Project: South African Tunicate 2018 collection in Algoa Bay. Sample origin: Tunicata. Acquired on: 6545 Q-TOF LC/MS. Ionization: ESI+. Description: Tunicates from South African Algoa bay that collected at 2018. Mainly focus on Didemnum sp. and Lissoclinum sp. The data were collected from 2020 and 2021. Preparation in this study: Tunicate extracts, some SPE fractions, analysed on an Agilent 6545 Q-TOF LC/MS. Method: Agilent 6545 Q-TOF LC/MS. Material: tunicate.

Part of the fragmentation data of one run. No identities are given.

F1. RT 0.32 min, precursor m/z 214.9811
big peaks (> 40 %) | 154.9778	172.9884
mid-size peaks (10–40 %) | 214.9811
small peaks (≤ 10 %) | 136.9670	139.9543

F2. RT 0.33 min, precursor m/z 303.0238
big peaks (> 40 %) | 165.0066	225.0100
mid-size peaks (10–40 %) | 137.0117	183.0171
small peaks (≤ 10 %) | 146.9958	155.0222

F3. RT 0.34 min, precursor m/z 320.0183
big peaks (> 40 %) | 181.9801	181.9967	199.9898	200.0073	241.9820	242.0004	259.9903
mid-size peaks (10–40 %) | 84.9597	162.9732	180.9841
small peaks (≤ 10 %) | 163.9767	165.0069	166.0080	215.9828	218.0006	233.9920	240.9882	259.9500	260.0335

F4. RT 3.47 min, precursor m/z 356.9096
big peaks (> 40 %) | 90.9766	220.9346
mid-size peaks (10–40 %) | 288.9217

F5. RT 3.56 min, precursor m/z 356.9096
big peaks (> 40 %) | 90.9767	220.9345
mid-size peaks (10–40 %) | 288.9217
small peaks (≤ 10 %) | 158.9641

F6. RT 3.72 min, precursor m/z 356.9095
big peaks (> 40 %) | 90.9767	220.9344
mid-size peaks (10–40 %) | 288.9219

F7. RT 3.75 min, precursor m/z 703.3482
big peaks (> 40 %) | 645.3895
mid-size peaks (10–40 %) | 178.1225	667.3707	703.3476
small peaks (≤ 10 %) | 138.0912

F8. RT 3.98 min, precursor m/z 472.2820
big peaks (> 40 %) | 104.1069
mid-size peaks (10–40 %) | 86.0965	184.0732	472.2819
small peaks (≤ 10 %) | 124.9998

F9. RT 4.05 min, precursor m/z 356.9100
big peaks (> 40 %) | 90.9766	220.9346
mid-size peaks (10–40 %) | 288.9220
small peaks (≤ 10 %) | 158.9641

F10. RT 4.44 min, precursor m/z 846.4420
big peaks (> 40 %) | 119.0855
mid-size peaks (10–40 %) | 135.0804	415.2116
small peaks (≤ 10 %) | 107.0855	281.1385

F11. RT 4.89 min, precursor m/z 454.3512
big peaks (> 40 %) | 351.2866	367.2817	454.3508
mid-size peaks (10–40 %) | 104.1070

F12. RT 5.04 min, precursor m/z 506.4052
big peaks (> 40 %) | 104.1069	506.4050
mid-size peaks (10–40 %) | 132.1018

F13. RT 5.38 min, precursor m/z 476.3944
big peaks (> 40 %) | 104.1069	476.3944
mid-size peaks (10–40 %) | 132.1018

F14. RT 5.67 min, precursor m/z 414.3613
big peaks (> 40 %) | 85.0285	414.3576
mid-size peaks (10–40 %) | 271.1540
small peaks (≤ 10 %) | 89.0597	121.0647	165.0909	355.2840

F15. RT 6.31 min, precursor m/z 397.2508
big peaks (> 40 %) | 175.0155	231.0783
mid-size peaks (10–40 %) | 111.1169	287.1409

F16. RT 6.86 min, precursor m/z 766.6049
big peaks (> 40 %) | 184.0733
mid-size peaks (10–40 %) | 86.0965	185.0768
small peaks (≤ 10 %) | 124.9997

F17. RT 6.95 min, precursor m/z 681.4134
big peaks (> 40 %) | 184.0733	681.4135
mid-size peaks (10–40 %) | 86.0964	185.0769
small peaks (≤ 10 %) | 527.3124	603.3803

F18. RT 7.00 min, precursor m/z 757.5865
big peaks (> 40 %) | 184.0734
mid-size peaks (10–40 %) | 86.0966	574.5163	698.5085	757.5844
small peaks (≤ 10 %) | 125.0001	146.9819

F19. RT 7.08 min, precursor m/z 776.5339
big peaks (> 40 %) | 184.0733
mid-size peaks (10–40 %) | 86.0965	776.5397

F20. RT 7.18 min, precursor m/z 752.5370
big peaks (> 40 %) | 184.0734
mid-size peaks (10–40 %) | 86.0965	146.9818	569.4538
small peaks (≤ 10 %) | 124.9999	693.4457

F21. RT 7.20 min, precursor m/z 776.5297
big peaks (> 40 %) | 184.0733
mid-size peaks (10–40 %) | 86.0965	776.5356
small peaks (≤ 10 %) | 124.9999	146.9817	479.2175	522.2591	593.4531	717.4530

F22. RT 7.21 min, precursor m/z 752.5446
big peaks (> 40 %) | 184.0733
mid-size peaks (10–40 %) | 86.0965	146.9818
small peaks (≤ 10 %) | 125.0000	569.4533	693.4459

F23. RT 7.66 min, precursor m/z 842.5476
big peaks (> 40 %) | 184.0732	659.4857	783.4787
mid-size peaks (10–40 %) | 86.0964	146.9819	774.5385
small peaks (≤ 10 %) | 108.1258	327.8878	333.1404	357.3648	443.2113	715.4703

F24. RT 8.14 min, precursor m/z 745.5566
big peaks (> 40 %) | 184.0732	562.4802
mid-size peaks (10–40 %) | 86.0965	686.4721	745.5482

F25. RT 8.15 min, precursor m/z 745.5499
big peaks (> 40 %) | 184.0733	562.4805	686.4713
mid-size peaks (10–40 %) | 86.0965	745.5488
small peaks (≤ 10 %) | 124.9996

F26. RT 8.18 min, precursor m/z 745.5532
big peaks (> 40 %) | 184.0732
mid-size peaks (10–40 %) | 86.0965	562.4807	686.4716	745.5480

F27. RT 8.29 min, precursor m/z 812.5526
big peaks (> 40 %) | 184.0732
mid-size peaks (10–40 %) | 86.0965	629.4686	753.4706
small peaks (≤ 10 %) | 124.9997	146.9816

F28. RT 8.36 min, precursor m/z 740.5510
big peaks (> 40 %) | 184.0733
mid-size peaks (10–40 %) | 86.0965	146.9816
small peaks (≤ 10 %) | 124.9997	740.5471

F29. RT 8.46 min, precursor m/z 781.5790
big peaks (> 40 %) | 184.0732
mid-size peaks (10–40 %) | 86.0964	182.1538	185.0768
small peaks (≤ 10 %) | 124.9998

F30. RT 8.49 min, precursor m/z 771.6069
big peaks (> 40 %) | 86.0964	184.0732	588.5322	712.5236	771.6008
mid-size peaks (10–40 %) | 146.9815
small peaks (≤ 10 %) | 185.0767	207.9978	358.2467	750.8816
